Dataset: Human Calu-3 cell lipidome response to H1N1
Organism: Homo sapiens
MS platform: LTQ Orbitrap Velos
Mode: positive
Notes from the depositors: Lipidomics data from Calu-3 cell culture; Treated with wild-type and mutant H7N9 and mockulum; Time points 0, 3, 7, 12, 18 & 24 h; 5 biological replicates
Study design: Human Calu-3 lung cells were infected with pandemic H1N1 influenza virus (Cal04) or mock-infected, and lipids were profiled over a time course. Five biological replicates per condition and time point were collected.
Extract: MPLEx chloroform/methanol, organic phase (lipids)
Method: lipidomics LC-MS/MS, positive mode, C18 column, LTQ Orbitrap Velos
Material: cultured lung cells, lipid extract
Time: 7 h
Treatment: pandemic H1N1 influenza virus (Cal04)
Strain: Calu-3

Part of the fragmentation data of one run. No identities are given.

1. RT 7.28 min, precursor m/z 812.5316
725.630:100 714.651:50 683.222:5 627.640:93 605.641:93 454.203:5 207.955:85

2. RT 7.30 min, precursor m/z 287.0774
270.127:16 269.115:46 245.150:4 243.106:6 226.995:12 225.155:7 176.977:100

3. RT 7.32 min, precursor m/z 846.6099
828.471:11 774.812:4 762.036:4 760.984:9 759.742:16 747.714:5 662.399:8 661.623:100 660.732:7 659.427:6 639.566:8 605.592:7 577.454:4 564.311:26 563.652:5 562.217:13

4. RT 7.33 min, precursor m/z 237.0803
227.922:4 219.077:8 209.093:5 195.033:100 191.083:9 134.977:11 117.068:5 116.967:86

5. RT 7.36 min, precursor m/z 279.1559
261.218:38 261.180:32 261.133:13 261.086:17 229.920:14 197.126:16 179.032:17 174.996:10 159.042:16 149.021:100 135.115:16 123.115:16 121.100:12 119.085:11 109.100:25 105.032:16 97.063:12 95.084:19

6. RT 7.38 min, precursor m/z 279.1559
261.213:57 251.099:7 250.169:5 243.291:8 237.175:7 235.055:4 233.082:9 223.172:7 221.155:7 204.964:100 167.028:15 159.201:4 149.012:22 137.051:4

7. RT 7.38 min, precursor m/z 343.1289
343.126:64 326.227:11 325.223:44 320.850:25 287.062:17 265.938:16 243.096:73 240.229:43 230.966:11 199.070:33 187.033:11 175.109:16 143.008:100 138.991:15 124.998:26 105.032:79 101.095:11 98.983:64

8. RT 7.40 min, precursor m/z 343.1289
325.081:45 299.176:11 287.084:5 243.034:100 240.247:16 231.083:11 220.998:20

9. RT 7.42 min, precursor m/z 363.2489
345.103:19 331.250:5 303.106:5 265.145:19 247.051:100 149.018:18 99.102:21

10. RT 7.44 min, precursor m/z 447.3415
436.106:12 431.153:79 430.347:29 429.123:34 415.288:11 411.114:11 406.004:13 402.283:85 401.343:12 390.895:17 389.141:12 387.133:25 365.237:23 342.880:11 327.116:9 307.258:32 289.133:82 141.156:100

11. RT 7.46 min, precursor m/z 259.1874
242.132:18 241.219:100 231.154:8 229.204:11 227.139:33 218.001:8 217.138:13 200.068:8 189.177:8 185.095:5 175.104:9 162.943:6 160.948:14 159.169:5 148.848:7 146.950:61 129.049:12

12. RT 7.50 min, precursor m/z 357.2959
343.078:6 326.849:32 317.859:5 316.854:100 315.143:5 298.844:5 297.132:5 287.003:9 267.964:36 237.918:7 227.922:21 185.010:5 115.037:39 105.032:6

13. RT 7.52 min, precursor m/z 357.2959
340.194:9 339.183:19 321.234:4 297.078:15 245.182:100 227.131:16 133.004:17 114.977:40

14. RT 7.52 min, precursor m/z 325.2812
325.281:100 308.255:46 226.177:47 208.167:49 105.032:11 100.111:9

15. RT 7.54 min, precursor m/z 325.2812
308.253:100 307.192:9 226.093:12 208.127:19 105.039:12

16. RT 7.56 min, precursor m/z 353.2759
336.244:100 335.218:21 325.280:29

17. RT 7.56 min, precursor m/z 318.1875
318.191:28 278.204:10 271.796:10 247.088:10 236.141:28 226.213:100 206.972:11 183.172:36 127.053:21 113.059:42 98.983:50 91.053:71

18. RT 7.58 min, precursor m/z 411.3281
404.266:6 370.122:7 369.121:62 353.274:15 336.250:18 328.077:11 327.073:100 322.267:5 280.967:6 246.733:5 138.034:5 95.083:6

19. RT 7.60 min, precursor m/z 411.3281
394.135:11 393.198:13 369.064:16 368.026:4 353.263:100

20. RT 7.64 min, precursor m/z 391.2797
375.150:14 374.238:23 360.248:5 337.097:9 294.210:5 280.099:100 279.089:70 262.126:27 261.133:24 168.014:6 167.053:16 149.950:38 149.032:84 114.096:13 113.078:26

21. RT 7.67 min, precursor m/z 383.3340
365.314:8 365.222:10 342.854:13 327.127:9 325.280:100 318.851:17 316.854:16 308.255:36 263.065:12 253.137:8 226.177:30 208.167:23 201.158:8 155.106:9 119.084:12 109.100:31 107.890:7 95.084:9

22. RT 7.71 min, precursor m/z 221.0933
203.093:100 193.108:28 185.200:7 179.940:15 179.176:13 177.211:4 175.214:8 165.102:11 163.022:16 162.017:4 147.139:6 124.939:8 123.101:12 109.016:8

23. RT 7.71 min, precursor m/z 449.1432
449.141:32 419.778:8 409.781:27 393.081:100 360.893:12 358.893:12 347.309:5 337.018:81 320.850:17 318.853:18 308.776:5 300.012:6 260.988:29 169.069:7 128.953:7 114.062:10 113.058:30 109.074:7

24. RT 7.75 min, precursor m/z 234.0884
218.014:4 217.065:100 216.220:63 214.087:6 207.098:5 206.020:10 204.256:12 199.155:28 187.099:10 173.950:23 171.077:22 162.045:9 146.835:5 126.953:5 115.979:11 103.999:10

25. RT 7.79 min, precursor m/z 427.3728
269.208:6 147.063:5 129.053:66 111.043:100 101.059:51

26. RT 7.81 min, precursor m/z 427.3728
409.260:8 287.157:23 269.145:100 128.976:13

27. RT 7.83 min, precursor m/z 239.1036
221.143:99 203.239:15 197.082:6 193.150:17 183.015:7 177.162:8 161.055:100 151.119:8 133.095:25 105.064:19 89.088:5

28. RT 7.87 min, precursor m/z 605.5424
605.542:100 267.264:8 265.249:22 247.239:9 163.146:5 153.126:4 151.146:5 149.131:13 137.131:11 135.115:23 123.115:17 121.100:24 111.115:13 109.100:44 107.084:6 97.100:32 95.084:64 93.069:6

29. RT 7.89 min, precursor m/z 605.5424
588.466:53 587.505:100 577.249:24 574.383:23 573.280:20 570.433:20 569.050:16 547.478:77 546.149:17 545.187:59 542.002:18 529.372:16 521.191:21 518.991:21 499.570:18 477.143:18 267.333:48 265.303:84

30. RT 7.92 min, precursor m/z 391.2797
279.109:100 261.080:24 166.981:16 148.975:80 113.088:28 71.088:6

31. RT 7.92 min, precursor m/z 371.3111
371.309:8 361.957:9 355.065:22 329.002:11 310.992:7 285.006:15 269.126:22 268.945:8 268.260:38 195.033:100 147.063:11 138.991:5 133.084:4 129.053:61 116.966:13 111.043:47 101.058:18

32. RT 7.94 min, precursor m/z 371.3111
355.060:75 353.320:15 329.070:7 269.076:4 268.271:16 259.162:100 241.200:32 147.016:23 129.035:24 111.052:5

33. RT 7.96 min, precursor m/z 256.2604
240.056:25 239.110:100 238.167:93 228.194:12 224.261:4 221.149:29 220.212:15 214.913:9 213.946:13 210.176:8 203.118:9 187.160:7 169.062:6 165.128:5

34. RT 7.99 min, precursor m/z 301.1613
288.805:6 284.081:5 283.074:5 278.811:10 244.994:100 240.229:89 239.917:7 229.920:19 227.923:6 165.028:4 147.019:18 140.989:5 138.991:6 117.008:7

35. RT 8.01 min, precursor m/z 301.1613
292.183:5 284.184:28 283.294:70 269.082:11 259.312:13 258.027:13 256.999:32 254.909:39 245.084:13 241.127:53 240.266:100 229.237:6 227.201:8 225.132:9 217.073:29 214.057:10 145.188:10 117.117:9

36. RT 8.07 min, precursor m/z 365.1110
348.244:25 347.188:100 336.668:7 333.151:17 329.249:12 324.888:7 321.007:19 319.229:8 307.153:6 305.213:13 303.156:9 280.310:6 268.253:5 249.219:11 248.211:5 201.117:5 197.179:5 159.066:6

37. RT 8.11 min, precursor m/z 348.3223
331.182:100 330.129:57 320.993:8 320.286:13 317.198:19 316.247:17 313.289:9 312.051:12 285.069:16 272.954:9 263.009:8 256.237:30 246.105:12 230.153:13 209.070:9 204.094:9 200.938:10 136.105:37

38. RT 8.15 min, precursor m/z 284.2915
267.889:5 267.115:75 266.187:100 256.116:5 252.237:86 249.204:5 248.115:16 242.774:16 241.053:5 240.139:11 239.109:17 238.184:7 223.045:5 200.190:5 129.134:5 100.132:6

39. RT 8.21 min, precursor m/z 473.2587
456.327:19 455.271:100 445.708:10 437.194:9 432.054:10 431.151:25 429.138:10 427.221:10 422.892:10 417.282:23 415.272:33 413.914:17 413.064:42 391.181:13 389.129:10 351.678:10 350.328:11 322.265:10

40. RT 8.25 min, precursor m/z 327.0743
310.253:21 309.236:77 308.339:4 267.080:6 250.930:100 227.178:7 209.128:10 208.170:6 174.984:9

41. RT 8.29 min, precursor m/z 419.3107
411.021:4 402.234:12 401.185:18 391.968:7 359.922:4 293.198:37 275.060:100 148.957:17 127.043:45

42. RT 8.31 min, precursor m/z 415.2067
397.158:16 299.115:4 297.081:4 295.080:36 279.103:5 277.110:6 247.054:5 132.903:5 127.020:5 119.026:100

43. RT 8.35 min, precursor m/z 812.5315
754.618:6 725.617:86 714.680:52 685.272:5 645.633:15 627.569:76 605.549:100 546.199:6 508.354:4 207.941:64

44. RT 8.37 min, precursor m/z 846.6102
829.534:4 828.660:9 816.455:4 788.251:8 786.849:5 759.471:7 748.943:7 662.855:4 661.662:100 639.749:11 629.318:4 564.355:17 562.227:15

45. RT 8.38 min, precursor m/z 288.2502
270.239:4 227.197:38 206.187:4 178.068:19 177.065:5 106.085:100

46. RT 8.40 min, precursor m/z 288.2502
271.218:10 270.212:21 227.252:32 106.069:100

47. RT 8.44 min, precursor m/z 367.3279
350.341:50 349.270:100 340.069:26 339.275:13 335.083:18 309.004:72

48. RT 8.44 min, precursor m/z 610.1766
555.086:100 499.025:11 422.995:99 416.029:6 401.980:7 392.983:8 356.066:53 355.065:39 299.059:6 286.006:8 285.005:15 281.047:9 239.090:9 239.043:7 222.082:9 221.081:15 149.043:8 147.115:9

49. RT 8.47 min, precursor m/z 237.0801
219.077:4 195.033:100 134.977:11 116.967:85

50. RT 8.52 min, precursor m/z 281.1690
264.203:11 263.173:100 249.231:9 245.247:14 235.238:12 221.082:11 207.122:4 199.176:5 169.086:5 167.211:4 161.103:5 135.125:10

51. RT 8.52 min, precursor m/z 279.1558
261.218:38 261.180:27 261.140:9 255.910:15 251.043:19 247.071:20 243.210:12 179.032:18 165.126:9 149.021:100 142.036:18 137.131:11 137.094:18 135.115:12 123.116:14 109.100:32 105.032:19 95.085:22

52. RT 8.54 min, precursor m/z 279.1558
261.156:43 243.246:6 233.199:6 223.153:4 221.090:4 219.114:9 205.018:100 167.011:14 148.906:17

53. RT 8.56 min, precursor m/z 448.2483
431.217:100 430.294:12 392.177:10 359.163:9 301.176:11 113.025:16

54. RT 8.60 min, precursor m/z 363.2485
346.017:4 345.112:22 331.141:4 327.227:8 319.362:4 303.150:14 265.113:18 247.089:100 148.994:24 99.078:26

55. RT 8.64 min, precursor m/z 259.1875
241.155:84 213.217:61 203.058:80 200.835:56 198.182:100 181.947:52 180.088:65 175.107:78 118.957:50 117.072:58 105.032:82

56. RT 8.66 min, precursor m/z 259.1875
242.186:22 241.133:70 231.137:10 229.152:10 212.210:4 199.125:9 187.096:9 185.143:5 183.231:6 175.201:4 161.066:9 147.003:100 137.137:7 129.085:17

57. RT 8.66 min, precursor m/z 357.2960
326.849:25 316.854:100 315.143:9 297.133:11 287.003:7 267.964:34 237.918:5 237.107:7 236.104:4 227.922:12 185.010:6 115.038:29 105.032:8

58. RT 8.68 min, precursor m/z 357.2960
341.103:4 340.085:10 339.063:20 297.035:17 245.104:100 227.167:11 132.955:19 114.972:36 113.128:12

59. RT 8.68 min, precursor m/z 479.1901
479.189:100 449.179:8 423.127:80 393.118:6 369.178:75 313.116:32 283.106:12 193.060:7 181.024:22 179.044:9 163.050:10 111.019:6

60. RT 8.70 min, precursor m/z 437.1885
437.187:100 303.116:4 210.947:2 210.182:1 98.983:24

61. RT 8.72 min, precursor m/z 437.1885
427.828:7 420.356:14 419.206:59 408.343:5 392.718:10 391.361:7 383.136:7 379.252:4 377.222:13 344.922:5 326.809:9 324.935:100 323.652:7 322.820:79 303.128:11 228.200:4 210.798:13 149.070:4

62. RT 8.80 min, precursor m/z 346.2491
329.143:51 328.195:100 311.127:12 305.902:18 301.831:22 288.907:9 288.077:20 286.320:26 284.917:8 283.273:27 264.177:13 260.296:13 254.278:19 235.072:8 234.228:9 201.138:11 200.134:76 185.197:7

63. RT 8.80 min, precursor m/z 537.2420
479.190:27 416.032:67 415.030:18 403.141:46 360.025:16 345.973:27 344.969:13 342.015:15 300.058:84 299.058:80 283.048:23 282.048:84 281.048:61 221.081:16 167.053:12 150.042:15 149.043:79 147.079:100

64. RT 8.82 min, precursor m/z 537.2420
520.155:100 519.391:25 504.043:45 502.943:5 479.257:53 403.113:33 281.989:15 280.996:13

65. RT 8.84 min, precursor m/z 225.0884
209.016:4 207.169:100 205.236:4 197.153:46 189.190:5 183.113:8 181.950:5 179.150:14 165.140:19 163.167:4 105.105:6 83.040:4

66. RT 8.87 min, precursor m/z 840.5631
758.941:8 655.552:22 654.263:6 633.573:20 553.453:7 346.965:6 319.255:7 255.834:7 207.995:100 172.210:7 159.987:5 120.964:12

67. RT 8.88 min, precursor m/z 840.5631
822.534:9 782.720:5 753.511:9 742.590:10 655.609:100 633.565:7 207.890:10

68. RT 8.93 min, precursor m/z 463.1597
463.158:41 407.097:100 351.035:20 275.004:21

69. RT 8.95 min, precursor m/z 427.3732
409.223:11 269.208:5 147.063:5 129.053:52 111.043:100 101.058:50

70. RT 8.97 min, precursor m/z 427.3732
410.240:7 409.226:8 287.171:20 269.170:100 129.009:11

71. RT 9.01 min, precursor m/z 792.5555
782.901:6 775.784:9 774.458:23 729.201:4 705.477:20 671.063:6 655.389:4 634.757:6 607.628:100 606.570:11 605.683:38 549.718:9 515.223:5 478.325:5 341.410:5 310.313:6

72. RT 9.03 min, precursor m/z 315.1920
298.102:5 297.190:13 283.113:11 269.239:39 187.062:100

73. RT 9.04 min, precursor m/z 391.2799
335.040:11 167.032:9 149.021:100

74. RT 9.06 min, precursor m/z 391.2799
373.176:8 279.064:100 261.093:24 166.969:21 148.947:93 113.100:24
